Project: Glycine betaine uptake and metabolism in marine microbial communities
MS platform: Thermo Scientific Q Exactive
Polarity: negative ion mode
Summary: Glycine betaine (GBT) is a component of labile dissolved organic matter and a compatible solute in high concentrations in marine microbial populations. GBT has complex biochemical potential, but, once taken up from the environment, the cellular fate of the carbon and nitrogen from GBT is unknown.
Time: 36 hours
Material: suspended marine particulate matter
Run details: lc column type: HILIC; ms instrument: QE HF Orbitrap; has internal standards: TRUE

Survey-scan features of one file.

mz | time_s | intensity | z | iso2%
117.019 | 689 | 2.0e5 | - | -
135.055 | 689 | 2.0e5 | - | -
225.089 | 689 | 1.9e5 | - | -
203.093 | 689 | 1.3e5 | - | -
110.043 | 689 | 1.2e5 | - | -
205.072 | 689 | 1.1e5 | - | -
116.933 | 689 | 9.2e4 | - | -
61.017 | 691 | 3.1e5 | - | -
88.003 | 691 | 1.5e5 | - | -
78.918 | 691 | 1.2e5 | - | -
245.914 | 692 | 1.7e5 | - | -
171.138 | 692 | 1.3e5 | - | -
63.999 | 693 | 1.4e5 | - | -
102.055 | 693 | 1.1e5 | - | -
60.979 | 694 | 2.8e5 | - | -
84.008 | 694 | 2.0e5 | - | -
129.091 | 695 | 9.9e4 | - | -
257.940 | 696 | 1.1e5 | - | -
246.930 | 697 | 1.8e5 | - | -
203.928 | 697 | 9.2e4 | - | -
61.010 | 698 | 2.2e5 | - | -
188.954 | 698 | 1.6e5 | - | -
256.096 | 698 | 2.7e5 | - | -
197.022 | 698 | 2.4e5 | - | -
102.055 | 698 | 1.2e5 | - | -
206.952 | 699 | 1.9e5 | - | -
171.138 | 699 | 1.3e5 | - | -
145.061 | 700 | 6.8e5 | - | -
127.050 | 700 | 1.4e5 | - | -
61.005 | 702 | 2.4e5 | - | -
280.104 | 702 | 2.2e5 | - | -
324.110 | 702 | 1.4e5 | - | -
119.060 | 702 | 8.8e4 | - | -
214.081 | 703 | 1.9e5 | - | -
133.984 | 703 | 1.8e5 | - | -
68.013 | 704 | 6.7e5 | - | -
92.024 | 704 | 6.6e5 | - | -
131.035 | 704 | 5.2e5 | - | -
81.045 | 704 | 4.6e5 | - | -
123.055 | 704 | 4.4e5 | - | -
121.040 | 704 | 2.6e5 | - | -
144.056 | 704 | 2.5e5 | - | -
149.046 | 704 | 2.2e5 | - | -
99.019 | 704 | 2.0e5 | - | -
97.040 | 704 | 1.6e5 | - | -
160.051 | 704 | 1.6e5 | - | -
172.062 | 704 | 1.6e5 | - | -
100.003 | 704 | 8.4e4 | - | -
138.066 | 705 | 2.4e5 | - | -
107.037 | 705 | 1.2e5 | - | -
61.009 | 706 | 1.8e5 | - | -
61.027 | 707 | 3.8e5 | - | -
146.072 | 707 | 2.1e5 | - | -
287.125 | 707 | 2.0e5 | - | -
280.906 | 707 | 1.7e5 | - | -
112.985 | 708 | 1.1e5 | - | -
61.991 | 709 | 1.3e5 | - | -
138.019 | 709 | 1.2e5 | - | -
125.899 | 709 | 8.9e4 | - | -
211.037 | 712 | 6.5e5 | - | -
105.045 | 712 | 6.5e5 | - | -
122.035 | 712 | 5.9e5 | - | -
131.035 | 712 | 5.5e5 | - | -
175.062 | 712 | 4.8e5 | - | -
118.040 | 712 | 4.7e5 | - | -
147.067 | 712 | 3.8e5 | - | -
111.055 | 712 | 3.6e5 | - | -
110.035 | 712 | 3.5e5 | - | -
124.051 | 712 | 3.1e5 | - | -
172.062 | 712 | 3.1e5 | - | -
90.009 | 712 | 2.9e5 | - | -
96.056 | 712 | 2.3e5 | - | -
202.073 | 712 | 1.8e5 | - | -
99.019 | 712 | 1.7e5 | - | -
161.082 | 712 | 1.5e5 | - | -
188.057 | 712 | 1.1e5 | - | -
352.146 | 713 | 4.8e5 | - | -
74.024 | 713 | 2.3e5 | - | -
375.119 | 713 | 1.9e5 | - | -
187.062 | 713 | 1.8e5 | - | -
389.127 | 713 | 1.7e5 | - | -
93.008 | 713 | 1.5e5 | - | -
129.091 | 713 | 1.3e5 | - | -
416.145 | 714 | 2.4e5 | - | -
341.109 | 715 | 2.7e5 | - | -
348.870 | 715 | 9.6e4 | - | -
272.924 | 715 | 9.3e4 | - | -
346.056 | 717 | 2.0e5 | - | -
80.011 | 717 | 1.2e5 | - | -
116.933 | 717 | 1.2e5 | - | -
375.132 | 718 | 1.9e5 | - | -
352.045 | 718 | 1.6e5 | - | -
139.031 | 718 | 1.3e5 | - | -
92.049 | 719 | 1.5e5 | - | -
188.954 | 719 | 1.4e5 | - | -
61.027 | 720 | 3.4e5 | - | -
61.017 | 720 | 3.4e5 | - | -
112.984 | 721 | 8.9e4 | - | -
200.094 | 722 | 1.2e5 | - | -
141.001 | 722 | 8.7e4 | - | -
112.998 | 723 | 1.3e5 | - | -
146.024 | 725 | 1.1e5 | - | -
121.051 | 726 | 5.7e5 | - | -
319.051 | 726 | 5.0e5 | - | -
89.013 | 726 | 1.3e5 | - | -
339.037 | 726 | 2.0e5 | - | -
60.870 | 727 | 6.6e5 | - | -
130.040 | 727 | 6.4e5 | - | -
122.035 | 727 | 6.2e5 | - | -
186.078 | 727 | 6.2e5 | - | -
107.024 | 727 | 6.1e5 | - | -
82.040 | 727 | 6.0e5 | - | -
124.051 | 727 | 6.0e5 | - | -
123.055 | 727 | 5.6e5 | - | -
111.055 | 727 | 5.4e5 | - | -
175.062 | 727 | 5.3e5 | - | -
95.024 | 727 | 5.2e5 | - | -
81.045 | 727 | 5.2e5 | - | -
110.035 | 727 | 5.1e5 | - | -
159.067 | 727 | 4.9e5 | - | -
147.067 | 727 | 4.8e5 | - | -
186.025 | 727 | 4.7e5 | - | -
162.067 | 727 | 4.3e5 | - | -
99.019 | 727 | 3.7e5 | - | -
93.008 | 727 | 3.6e5 | - | -
177.078 | 727 | 3.4e5 | - | -
198.078 | 727 | 3.0e5 | - | -
161.045 | 727 | 2.9e5 | - | -
111.019 | 727 | 2.9e5 | - | -
125.035 | 727 | 2.8e5 | - | -
114.019 | 727 | 2.7e5 | - | -
173.046 | 727 | 2.7e5 | - | -
139.050 | 727 | 2.5e5 | - | -
137.035 | 727 | 2.5e5 | - | -
201.078 | 727 | 2.1e5 | - | -
184.062 | 727 | 2.1e5 | - | -
173.083 | 727 | 2.1e5 | - | -
339.025 | 727 | 1.9e5 | - | -
183.067 | 727 | 1.7e5 | - | -
165.078 | 727 | 1.4e5 | - | -
119.060 | 727 | 1.3e5 | - | -
101.023 | 727 | 1.3e5 | - | -
191.057 | 727 | 1.2e5 | - | -
168.027 | 728 | 4.2e5 | - | -
61.004 | 728 | 2.1e5 | - | -
128.034 | 729 | 6.9e5 | - | -
78.918 | 729 | 1.1e5 | - | -
102.055 | 730 | 6.6e5 | - | -
60.974 | 731 | 1.6e5 | - | -
226.018 | 732 | 2.2e5 | - | -
143.107 | 732 | 2.2e5 | - | -
284.009 | 732 | 9.9e4 | - | -
194.996 | 733 | 2.8e5 | - | -
228.004 | 733 | 2.0e5 | - | -
202.003 | 733 | 1.8e5 | - | -
135.944 | 733 | 1.8e5 | - | -
61.036 | 734 | 3.1e5 | - | -
60.978 | 734 | 2.3e5 | - | -
166.054 | 734 | 1.9e5 | - | -
244.016 | 734 | 1.3e5 | - | -
256.236 | 735 | 1.3e5 | - | -
66.009 | 736 | 2.7e5 | - | -
173.082 | 736 | 2.0e5 | - | -
85.028 | 738 | 1.2e5 | - | -
293.177 | 738 | 8.5e4 | - | -
214.048 | 739 | 6.5e5 | - | -
256.947 | 739 | 1.2e5 | - | -
125.035 | 740 | 1.6e5 | - | -
78.918 | 740 | 1.1e5 | - | -
134.035 | 740 | 5.9e5 | - | -
131.035 | 740 | 4.4e5 | - | -
157.051 | 740 | 4.4e5 | - | -
138.066 | 740 | 2.4e5 | - | -
198.078 | 740 | 1.7e5 | - | -
134.981 | 740 | 1.7e5 | - | -
202.073 | 740 | 1.7e5 | - | -
190.073 | 740 | 1.6e5 | - | -
193.072 | 740 | 1.5e5 | - | -
137.035 | 740 | 1.3e5 | - | -
134.071 | 740 | 1.1e5 | - | -
132.029 | 742 | 4.2e5 | - | -
75.993 | 742 | 2.9e5 | - | -
171.138 | 742 | 1.3e5 | - | -
272.924 | 744 | 1.6e5 | - | -
96.008 | 744 | 7.9e4 | - | -
148.961 | 745 | 3.8e5 | - | -
190.974 | 745 | 1.7e5 | - | -
133.984 | 747 | 1.1e5 | - | -
61.004 | 749 | 6.3e5 | - | -
147.029 | 749 | 5.4e5 | - | -
253.903 | 749 | 1.1e5 | - | -
73.028 | 750 | 2.7e5 | - | -
63.999 | 750 | 1.7e5 | - | -
339.905 | 750 | 1.7e5 | - | -
146.024 | 750 | 1.5e5 | - | -
198.956 | 750 | 1.2e5 | - | -
77.053 | 751 | 3.0e5 | - | -
171.015 | 752 | 6.2e5 | - | -
60.967 | 752 | 3.5e5 | - | -
145.013 | 752 | 1.6e5 | - | -
